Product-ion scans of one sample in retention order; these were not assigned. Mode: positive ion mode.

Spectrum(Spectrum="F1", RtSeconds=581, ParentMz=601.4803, peak_list={118.078: 96, 239.086: 106, 247.037: 98, 261.146: 999, 262.145: 143, 263.162: 166, 275.163: 136, 289.174: 174, 303.193: 103, 343.220: 150, 345.202: 106, 598.458: 106, 599.469: 141, 601.479: 291})

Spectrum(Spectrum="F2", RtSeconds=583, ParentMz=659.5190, peak_list={309.278: 350, 345.204: 268, 345.242: 157, 347.222: 285, 348.226: 100, 359.220: 137, 361.236: 999, 362.236: 224, 373.239: 159, 656.493: 115, 657.458: 137, 657.504: 279, 657.759: 118, 659.523: 522})

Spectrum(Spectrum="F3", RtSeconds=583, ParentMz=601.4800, peak_list={109.064: 95, 125.082: 101, 199.169: 132, 242.278: 101, 261.146: 999, 262.149: 163, 263.158: 101, 275.161: 400, 276.166: 181, 289.174: 121, 347.216: 98, 599.340: 111, 599.465: 126, 601.480: 405})

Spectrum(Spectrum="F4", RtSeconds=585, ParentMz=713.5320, peak_list={121.105: 62, 283.261: 57, 295.198: 56, 307.151: 61, 309.282: 81, 311.298: 67, 401.230: 999, 402.236: 245, 403.241: 125, 431.278: 183, 432.277: 68, 710.461: 57, 711.521: 100, 713.537: 552})

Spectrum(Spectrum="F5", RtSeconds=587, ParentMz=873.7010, peak_list={233.123: 55, 264.170: 58, 283.263: 75, 291.156: 55, 307.266: 55, 593.562: 56, 615.425: 60, 806.601: 63, 869.629: 79, 869.704: 55, 870.643: 64, 871.629: 176, 871.661: 138, 873.700: 999})

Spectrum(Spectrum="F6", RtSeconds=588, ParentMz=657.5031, peak_list={133.098: 61, 177.110: 75, 309.276: 92, 317.170: 999, 318.176: 267, 345.192: 76, 347.214: 106, 359.221: 97, 360.225: 68, 361.233: 438, 362.235: 143, 373.230: 96, 655.495: 95, 657.501: 280})

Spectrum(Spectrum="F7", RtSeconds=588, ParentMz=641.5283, peak_list={215.098: 36, 230.097: 36, 233.073: 56, 283.263: 75, 311.288: 63, 312.297: 60, 317.178: 39, 328.199: 40, 343.224: 41, 347.219: 43, 359.223: 38, 361.236: 39, 639.518: 69, 641.529: 999})

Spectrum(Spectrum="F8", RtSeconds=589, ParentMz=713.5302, peak_list={161.132: 50, 283.272: 82, 295.154: 45, 309.966: 46, 312.297: 52, 317.169: 62, 317.206: 46, 401.227: 999, 402.233: 207, 427.242: 47, 429.258: 54, 431.281: 56, 711.516: 97, 713.527: 484})

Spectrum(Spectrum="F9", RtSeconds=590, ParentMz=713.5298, peak_list={167.108: 55, 183.107: 43, 333.207: 46, 377.224: 46, 400.210: 40, 401.229: 999, 402.231: 306, 403.233: 58, 404.252: 71, 431.276: 47, 710.495: 43, 711.465: 42, 711.520: 53, 713.530: 491})

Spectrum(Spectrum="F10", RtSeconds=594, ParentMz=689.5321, peak_list={209.083: 136, 255.231: 225, 256.242: 126, 311.292: 133, 373.229: 163, 375.222: 131, 377.222: 301, 431.277: 254, 686.445: 183, 686.805: 183, 687.149: 131, 687.462: 202, 687.514: 624, 689.530: 999})

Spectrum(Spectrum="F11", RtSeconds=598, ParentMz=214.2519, peak_list={113.018: 553, 132.067: 393, 134.067: 625, 145.077: 999, 146.084: 910, 172.144: 768, 173.094: 892, 187.122: 393, 212.110: 375})

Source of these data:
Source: Homo sapiens
MS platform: maXis
Sample: time: lab visit; clinical group: transplant recipients, chronic illness; extract: methanol 100%; side: Left; material: face skin swab; treatment: immunosuppressant therapy after organ transplant; method: reverse phase C18, ESI positive, maXis Impact HD
Study: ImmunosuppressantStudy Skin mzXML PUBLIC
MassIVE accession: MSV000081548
